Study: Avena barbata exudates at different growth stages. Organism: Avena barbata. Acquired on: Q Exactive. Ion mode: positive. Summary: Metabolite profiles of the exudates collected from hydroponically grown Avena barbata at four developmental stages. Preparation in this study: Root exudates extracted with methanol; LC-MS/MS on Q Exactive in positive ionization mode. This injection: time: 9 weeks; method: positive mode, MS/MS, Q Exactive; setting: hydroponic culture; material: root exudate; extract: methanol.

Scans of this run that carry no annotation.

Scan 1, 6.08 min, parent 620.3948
(620.396, 100);(451.322, 3);(433.310, 2);(423.327, 1);(405.316, 2);(231.138, 2);(205.159, 5);(203.143, 1);(187.148, 1);(153.075, 3);(152.071, 92);(147.117, 2);(135.064, 3);(134.060, 76)

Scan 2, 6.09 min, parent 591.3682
(591.370, 100);(469.333, 45);(451.322, 26);(441.338, 32);(433.312, 10);(423.327, 29);(405.316, 10);(227.144, 20);(223.170, 18);(205.159, 22);(203.144, 13);(199.149, 11);(187.149, 11);(105.034, 12)

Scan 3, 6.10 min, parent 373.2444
(373.248, 51);(356.216, 20);(355.235, 82);(260.162, 20);(242.151, 33);(224.140, 25);(214.156, 31);(197.129, 38);(196.145, 34);(152.071, 56);(147.077, 100);(134.061, 40);(132.102, 95);(86.097, 83)

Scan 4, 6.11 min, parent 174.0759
(174.077, 85);(157.070, 3);(156.066, 22);(137.071, 5);(126.056, 5);(115.040, 12);(114.056, 3);(97.029, 3);(96.045, 6);(91.040, 9);(85.029, 17);(84.045, 100);(61.030, 8);(57.035, 8)

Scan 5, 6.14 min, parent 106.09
(106.087, 100);(89.084, 12);(88.077, 8);(62.061, 1);(59.070, 1);(58.066, 77)

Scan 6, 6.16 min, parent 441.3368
(441.338, 100);(424.331, 17);(423.327, 100);(405.317, 12);(223.170, 15);(205.159, 16);(203.144, 20);(201.165, 5);(199.149, 17);(187.149, 11);(185.133, 9);(175.149, 9);(173.133, 8);(95.086, 5)

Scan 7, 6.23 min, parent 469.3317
(469.333, 100);(451.322, 21);(441.338, 5);(433.312, 6);(423.328, 7);(231.139, 8);(229.157, 4);(227.144, 5);(223.170, 15);(213.128, 7);(205.159, 15);(187.149, 7);(152.071, 6);(134.060, 5)

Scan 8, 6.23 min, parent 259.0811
(259.081, 2);(241.071, 3);(223.061, 3);(193.050, 4);(145.050, 6);(127.040, 14);(115.040, 3);(109.029, 3);(99.045, 3);(98.033, 3);(97.029, 100);(85.029, 9);(81.034, 3);(69.035, 35)

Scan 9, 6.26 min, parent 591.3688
(591.370, 100);(469.333, 45);(451.322, 23);(441.338, 31);(433.312, 9);(423.327, 27);(231.175, 8);(227.144, 19);(223.170, 19);(205.159, 19);(203.144, 12);(199.149, 10);(187.149, 12);(105.034, 11)

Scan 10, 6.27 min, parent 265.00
(256.004, 32);(241.988, 100);(237.993, 2);(223.978, 46);(214.977, 1);(196.967, 2);(134.060, 1);(121.085, 4);(120.081, 4);(117.075, 4);(116.071, 8);(72.082, 3)

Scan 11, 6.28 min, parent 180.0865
(180.087, 75);(162.077, 19);(148.060, 7);(148.039, 7);(147.044, 3);(126.056, 4);(120.066, 100);(103.040, 5);(102.056, 39);(88.040, 12);(85.029, 3);(84.045, 5);(60.046, 23);(55.019, 3)

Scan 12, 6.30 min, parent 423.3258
(423.327, 100);(406.320, 8);(405.316, 48);(205.159, 15);(203.144, 11);(199.149, 7);(187.149, 6);(185.133, 7);(177.165, 3);(175.149, 7);(173.133, 4);(149.133, 4);(147.117, 8);(119.086, 3)

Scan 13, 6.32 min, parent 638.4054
(638.407, 100);(620.395, 2);(469.332, 4);(451.322, 2);(441.337, 2);(423.326, 2);(223.170, 2);(205.159, 3);(187.148, 1);(175.149, 1);(153.074, 3);(152.071, 89);(135.064, 3);(134.061, 64)

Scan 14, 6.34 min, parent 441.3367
(441.338, 100);(424.331, 17);(423.327, 98);(405.316, 10);(253.196, 5);(223.170, 16);(205.159, 16);(203.144, 21);(201.165, 5);(199.149, 17);(187.149, 11);(185.133, 8);(175.149, 9);(173.133, 7)

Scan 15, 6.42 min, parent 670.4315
(670.433, 19);(653.426, 21);(652.423, 100);(639.409, 4);(638.407, 23);(501.359, 6);(469.333, 26);(451.322, 9);(231.139, 4);(223.170, 9);(205.159, 9);(187.149, 5);(152.071, 58);(134.061, 83)

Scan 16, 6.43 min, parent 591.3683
(591.370, 100);(469.333, 55);(451.322, 27);(441.338, 30);(433.311, 9);(423.327, 26);(231.139, 10);(227.143, 18);(223.170, 19);(205.159, 22);(203.144, 11);(199.149, 9);(187.149, 13);(105.034, 10)

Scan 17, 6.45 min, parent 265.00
(256.004, 33);(251.985, 2);(241.988, 100);(237.993, 2);(223.978, 53);(214.978, 1);(196.967, 2);(120.081, 1);(117.074, 1);(116.071, 1);(72.082, 2)

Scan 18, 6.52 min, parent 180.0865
(180.087, 74);(162.077, 19);(148.060, 5);(148.039, 7);(147.044, 10);(126.056, 4);(120.066, 100);(119.050, 4);(103.040, 15);(102.056, 36);(88.040, 10);(84.045, 5);(60.045, 23);(55.019, 7)

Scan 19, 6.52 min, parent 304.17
(304.166, 60);(215.140, 19);(206.101, 8);(205.098, 100);(189.075, 3);(188.071, 36);(187.145, 27);(152.071, 5);(134.061, 21);(127.087, 4);(113.060, 3);(111.117, 5);(86.097, 3);(72.082, 50)

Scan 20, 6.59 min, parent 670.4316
(670.433, 19);(653.426, 19);(652.422, 100);(639.410, 6);(638.406, 28);(501.358, 5);(469.333, 28);(451.322, 9);(231.139, 4);(223.170, 10);(205.159, 10);(187.149, 5);(152.071, 62);(134.060, 84)

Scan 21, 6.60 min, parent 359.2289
(359.231, 46);(341.219, 30);(246.146, 27);(227.176, 30);(199.181, 27);(191.107, 30);(185.165, 23);(185.129, 19);(175.108, 29);(147.077, 100);(133.061, 27);(118.087, 20);(86.097, 95);(72.082, 32)

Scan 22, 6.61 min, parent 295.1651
(295.166, 15);(278.103, 3);(182.082, 14);(145.050, 5);(136.076, 5);(133.050, 11);(127.040, 3);(115.040, 5);(97.029, 5);(87.101, 3);(86.097, 100);(85.029, 9);(73.029, 4);(69.071, 2)

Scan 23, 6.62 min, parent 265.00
(256.004, 32);(241.988, 100);(237.993, 2);(223.977, 45);(214.977, 1);(196.966, 2);(72.082, 3);(71.070, 1);(70.066, 5)

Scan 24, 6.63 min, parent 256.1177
(256.119, 49);(238.108, 3);(221.082, 1);(220.097, 2);(191.071, 1);(177.055, 4);(137.060, 4);(90.056, 13);(72.045, 2);(61.049, 1);(60.045, 100);(56.051, 1)

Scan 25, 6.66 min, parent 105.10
(61.085, 6);(60.082, 100);(59.074, 3);(58.066, 8)

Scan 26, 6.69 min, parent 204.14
(204.143, 1);(149.024, 2);(103.095, 1);(102.092, 2);(87.101, 11);(86.097, 100)

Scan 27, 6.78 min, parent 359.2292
(359.231, 45);(341.219, 38);(246.145, 16);(228.135, 38);(213.160, 14);(200.140, 21);(191.107, 16);(185.165, 20);(183.114, 19);(147.077, 100);(132.102, 41);(130.050, 15);(86.097, 52);(72.082, 17)

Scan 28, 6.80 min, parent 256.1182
(256.119, 52);(238.108, 3);(221.082, 1);(220.098, 2);(191.071, 2);(177.055, 5);(137.060, 4);(90.056, 14);(72.045, 2);(61.049, 1);(60.046, 100);(56.051, 1)

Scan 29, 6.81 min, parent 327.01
(327.010, 3);(251.001, 28);(213.124, 5);(211.145, 2);(174.993, 76);(134.061, 4);(98.985, 100);(59.061, 5)

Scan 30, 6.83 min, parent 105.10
(61.085, 6);(60.082, 100);(58.066, 9)

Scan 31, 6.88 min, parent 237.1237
(237.125, 14);(191.119, 10);(172.989, 11);(167.091, 6);(166.087, 100);(154.978, 12);(149.974, 1);(120.081, 29);(59.050, 2)

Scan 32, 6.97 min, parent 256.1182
(256.119, 54);(238.108, 3);(221.082, 1);(220.098, 2);(191.071, 1);(177.055, 5);(137.060, 4);(90.056, 12);(72.046, 2);(61.049, 1);(60.046, 100);(56.051, 2)

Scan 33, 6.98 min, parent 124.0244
(120.020, 8);(119.020, 100);(111.021, 10);(101.009, 13)

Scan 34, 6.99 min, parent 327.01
(327.010, 4);(251.001, 23);(213.124, 7);(211.145, 4);(183.150, 1);(174.993, 55);(116.995, 1);(98.985, 100);(70.066, 1)

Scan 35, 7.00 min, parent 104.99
(61.085, 7);(60.082, 100);(58.066, 7)

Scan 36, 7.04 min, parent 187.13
(187.127, 100);(170.082, 12);(142.123, 1);(142.069, 3);(105.997, 1);(105.049, 3);(104.993, 68);(88.023, 69);(84.045, 3);(83.087, 10);(55.056, 1)

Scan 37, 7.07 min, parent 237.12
(237.123, 31);(191.119, 8);(172.989, 24);(167.090, 6);(166.087, 100);(154.978, 32);(149.973, 3);(140.069, 3);(138.053, 4);(131.963, 3);(120.082, 21);(59.050, 3)

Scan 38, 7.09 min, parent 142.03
(137.972, 3);(137.030, 12);(125.072, 3);(119.961, 6);(119.020, 41);(113.091, 10);(112.088, 100);(101.951, 8);(101.009, 6);(98.072, 31);(86.080, 3);(85.077, 61);(71.061, 11);(58.066, 10)

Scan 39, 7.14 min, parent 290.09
(290.087, 36);(249.020, 2);(215.140, 4);(201.124, 9);(187.145, 7);(175.042, 2);(174.039, 100);(173.129, 15);(149.019, 1);(104.993, 4)

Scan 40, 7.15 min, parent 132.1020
(132.102, 5);(115.095, 2);(114.092, 13);(114.056, 3);(96.045, 3);(88.022, 2);(87.101, 4);(87.045, 2);(86.097, 100);(86.061, 2);(73.029, 4);(72.082, 6);(72.045, 4);(60.045, 17)

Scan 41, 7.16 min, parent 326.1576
(268.105, 14);(251.001, 17);(213.124, 11);(211.145, 7);(183.150, 4);(174.993, 42);(152.057, 100);(116.995, 1);(98.985, 68);(70.066, 3);(60.057, 3);(59.061, 56)

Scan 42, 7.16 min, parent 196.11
(190.999, 1);(173.992, 3);(172.989, 81);(167.982, 2);(155.982, 4);(154.978, 100);(149.973, 53);(139.059, 2);(138.055, 47);(133.087, 2);(131.962, 34);(113.951, 3);(110.988, 2);(89.061, 5)

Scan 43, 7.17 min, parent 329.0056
(329.007, 4);(252.999, 13);(251.001, 7);(248.007, 2);(247.005, 13);(217.119, 2);(176.990, 16);(175.997, 1);(174.993, 39);(104.993, 16);(98.985, 100)

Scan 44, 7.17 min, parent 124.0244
(120.021, 9);(119.020, 100);(111.022, 8);(101.009, 11)

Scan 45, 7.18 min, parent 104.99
(61.085, 6);(60.082, 100);(58.066, 15)

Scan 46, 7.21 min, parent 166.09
(166.087, 7);(160.046, 6);(144.033, 8);(143.037, 11);(142.035, 32);(137.030, 3);(131.050, 4);(124.025, 3);(121.085, 6);(121.017, 2);(120.081, 100);(120.020, 3);(119.020, 12);(103.055, 2)

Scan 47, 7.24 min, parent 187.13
(187.127, 100);(170.082, 1);(142.069, 6);(130.940, 1);(109.103, 1);(105.997, 1);(105.049, 3);(104.993, 56);(94.912, 1);(89.025, 1);(88.022, 73);(83.087, 10);(70.066, 1)

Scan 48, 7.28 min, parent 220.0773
(220.078, 100);(205.160, 9);(203.144, 1);(149.024, 4);(94.066, 3)

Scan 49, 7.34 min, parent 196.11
(179.071, 7);(173.992, 3);(172.989, 88);(167.983, 3);(155.982, 4);(154.978, 100);(149.973, 52);(139.059, 2);(138.055, 57);(131.962, 36);(123.044, 3);(113.952, 2);(105.034, 55);(89.061, 4)

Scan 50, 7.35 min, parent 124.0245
(120.021, 8);(119.020, 100);(111.021, 8);(101.009, 12);(79.055, 1)

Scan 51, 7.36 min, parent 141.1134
(141.114, 100);(137.030, 6);(136.001, 3);(134.997, 13);(119.020, 17);(117.990, 3);(116.987, 16);(112.088, 59);(111.082, 28);(98.976, 15);(98.072, 17);(85.077, 30);(71.062, 6);(58.066, 6)

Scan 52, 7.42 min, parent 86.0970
(86.097, 100);(69.071, 9);(53.003, 38)

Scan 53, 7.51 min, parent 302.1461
(244.094, 7);(220.078, 2);(116.071, 2);(112.051, 30);(60.057, 11);(59.061, 100)

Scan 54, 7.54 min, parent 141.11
(137.030, 6);(134.997, 14);(119.020, 16);(117.990, 3);(116.987, 19);(113.091, 5);(112.088, 100);(111.082, 3);(98.976, 16);(98.072, 28);(85.077, 50);(74.097, 4);(71.062, 9);(58.066, 12)

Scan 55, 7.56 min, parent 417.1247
(417.127, 1);(267.079, 3);(266.076, 62);(175.043, 3);(174.039, 100);(134.033, 14)

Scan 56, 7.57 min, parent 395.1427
(245.097, 3);(244.094, 41);(174.039, 15);(152.057, 2);(113.055, 2);(112.051, 100)

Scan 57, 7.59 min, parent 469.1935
(266.076, 2);(244.094, 20);(227.112, 7);(226.108, 100);(190.087, 2);(112.051, 44);(90.056, 2);(60.045, 19)

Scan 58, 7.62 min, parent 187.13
(187.127, 100);(169.098, 1);(165.007, 1);(142.069, 4);(138.055, 1);(130.939, 1);(119.900, 1);(105.049, 2);(104.993, 4);(93.915, 1);(89.026, 1);(88.022, 80);(83.086, 10);(70.066, 3)

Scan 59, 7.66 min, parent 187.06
(187.058, 100);(165.008, 1);(142.069, 1);(105.049, 1);(104.993, 3);(88.022, 25);(83.086, 3)

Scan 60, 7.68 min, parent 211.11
(211.106, 100);(188.023, 8);(183.018, 16);(165.007, 33);(154.044, 5);(152.048, 15);(149.060, 5);(146.997, 7);(123.012, 3);(112.037, 11);(100.992, 5);(90.092, 12);(60.057, 36);(59.061, 67)

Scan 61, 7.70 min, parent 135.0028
(135.003, 56);(118.059, 4);(98.097, 4);(94.122, 4);(88.104, 26);(87.101, 23);(86.097, 100);(73.066, 10);(60.082, 3);(59.050, 8);(50.031, 3)

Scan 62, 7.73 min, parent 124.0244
(120.020, 9);(119.020, 100);(111.021, 6);(101.009, 12)

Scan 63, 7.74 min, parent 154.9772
(154.978, 8);(150.976, 2);(149.972, 100);(131.962, 61);(113.952, 2);(110.988, 2);(95.061, 27);(69.962, 6)

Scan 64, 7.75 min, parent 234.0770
(234.077, 100);(217.108, 16);(179.107, 1);(173.081, 5);(163.004, 1);(155.071, 1);(147.862, 1);(144.993, 70);(113.093, 1);(112.074, 16);(101.060, 1);(88.022, 4);(86.097, 2);(74.061, 1)

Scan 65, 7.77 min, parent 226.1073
(226.108, 38);(208.097, 3);(191.071, 1);(190.087, 4);(147.045, 3);(107.050, 5);(90.056, 12);(74.061, 2);(72.045, 1);(61.049, 1);(60.045, 100);(56.051, 3)

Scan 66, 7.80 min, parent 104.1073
(104.108, 100);(88.076, 1);(86.061, 1);(60.082, 14);(59.070, 1);(58.066, 46)

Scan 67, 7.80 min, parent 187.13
(187.127, 100);(144.138, 1);(142.069, 5);(130.939, 1);(122.116, 1);(105.049, 3);(104.993, 40);(88.022, 75);(83.086, 9);(70.066, 1)

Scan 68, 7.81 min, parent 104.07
(104.071, 25);(60.082, 17);(59.070, 2);(58.066, 100)

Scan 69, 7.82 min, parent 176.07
(176.066, 13);(158.091, 2);(149.024, 7);(140.080, 4);(129.105, 100);(128.101, 2);(118.087, 7);(114.073, 1);(111.082, 2)

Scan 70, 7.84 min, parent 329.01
(252.999, 12);(251.000, 7);(247.004, 4);(176.990, 17);(174.993, 36);(116.996, 1);(104.993, 4);(98.985, 100)

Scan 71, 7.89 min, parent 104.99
(88.076, 1);(60.082, 9);(59.070, 7);(58.066, 100)

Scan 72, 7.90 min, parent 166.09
(166.087, 6);(162.043, 5);(161.047, 8);(160.046, 19);(144.033, 28);(143.037, 39);(142.035, 100);(137.030, 11);(124.025, 7);(121.017, 8);(120.081, 82);(120.021, 9);(119.020, 37);(101.009, 5)

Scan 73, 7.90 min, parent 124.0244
(120.021, 9);(119.020, 100);(111.021, 9);(101.009, 12)

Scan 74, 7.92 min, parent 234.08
(234.078, 100);(217.107, 19);(173.081, 5);(163.004, 2);(155.071, 1);(145.996, 1);(144.993, 70);(122.983, 1);(112.074, 13);(104.072, 1);(101.060, 2);(88.022, 4)

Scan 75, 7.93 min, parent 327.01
(327.009, 4);(251.001, 32);(250.975, 1);(213.124, 7);(211.144, 4);(194.104, 3);(183.150, 1);(174.993, 69);(145.050, 4);(116.996, 1);(98.985, 100);(85.029, 1);(70.066, 1)

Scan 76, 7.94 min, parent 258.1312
(258.132, 100);(249.255, 1);(176.066, 1);(172.067, 1);(171.063, 62);(155.068, 25);(123.117, 1);(60.045, 1);(58.066, 5)

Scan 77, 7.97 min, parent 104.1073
(104.108, 100);(86.061, 1);(60.082, 13);(59.070, 1);(58.066, 39)

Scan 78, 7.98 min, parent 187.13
(187.127, 100);(142.069, 5);(130.939, 1);(105.049, 2);(104.993, 31);(89.026, 1);(88.022, 71);(83.086, 11);(60.901, 1)

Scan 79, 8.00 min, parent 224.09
(224.092, 100);(206.082, 28);(177.055, 2);(165.055, 2);(164.071, 2);(161.060, 30);(161.030, 1);(160.987, 1);(160.046, 1);(149.024, 6);(138.055, 3);(122.061, 1);(120.045, 7);(107.050, 3)

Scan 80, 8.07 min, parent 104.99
(88.077, 11);(61.085, 8);(60.082, 100);(58.066, 52)

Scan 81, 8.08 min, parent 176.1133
(176.115, 7);(158.091, 2);(149.024, 17);(140.080, 3);(129.105, 100);(128.101, 1);(118.087, 15);(88.022, 1)

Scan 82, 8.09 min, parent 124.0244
(120.020, 10);(119.020, 100);(111.021, 7);(101.009, 10)

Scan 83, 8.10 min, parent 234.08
(234.078, 100);(221.054, 1);(217.108, 20);(212.872, 1);(179.107, 1);(173.082, 3);(163.005, 1);(144.993, 67);(112.074, 19);(101.060, 1);(88.022, 4);(86.097, 1);(75.008, 1)

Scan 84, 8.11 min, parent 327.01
(327.010, 4);(251.001, 24);(213.125, 1);(211.145, 1);(183.149, 1);(174.993, 56);(116.995, 3);(98.985, 100)

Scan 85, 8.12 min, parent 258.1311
(258.132, 100);(172.067, 2);(171.063, 54);(156.072, 1);(155.068, 23)

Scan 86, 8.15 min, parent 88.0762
(88.077, 100);(72.082, 10);(72.045, 7);(70.066, 24)

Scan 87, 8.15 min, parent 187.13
(187.127, 100);(159.070, 1);(142.069, 4);(130.939, 1);(105.049, 5);(104.993, 16);(89.026, 1);(88.022, 92);(86.097, 1);(83.086, 13)

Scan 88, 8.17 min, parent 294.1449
(294.145, 18);(278.124, 3);(277.118, 56);(276.135, 100);(236.150, 38);(231.114, 28);(203.092, 3);(166.087, 41);(157.050, 6);(129.066, 2);(120.082, 18);(101.072, 8);(84.045, 8);(83.061, 8)

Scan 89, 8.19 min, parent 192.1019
(192.103, 100);(175.076, 4);(174.092, 10);(162.092, 10);(161.084, 1);(157.065, 5);(147.081, 8);(145.100, 1);(145.065, 16);(133.065, 23);(117.071, 1);(107.050, 6);(98.061, 1);(59.050, 2)

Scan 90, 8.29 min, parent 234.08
(234.078, 100);(217.108, 11);(210.900, 1);(179.107, 1);(174.077, 1);(173.082, 3);(145.997, 1);(144.994, 64);(112.074, 15);(101.061, 1);(88.022, 2)

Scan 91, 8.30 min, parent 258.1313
(258.132, 100);(172.067, 2);(171.063, 63);(155.068, 23);(126.067, 2)
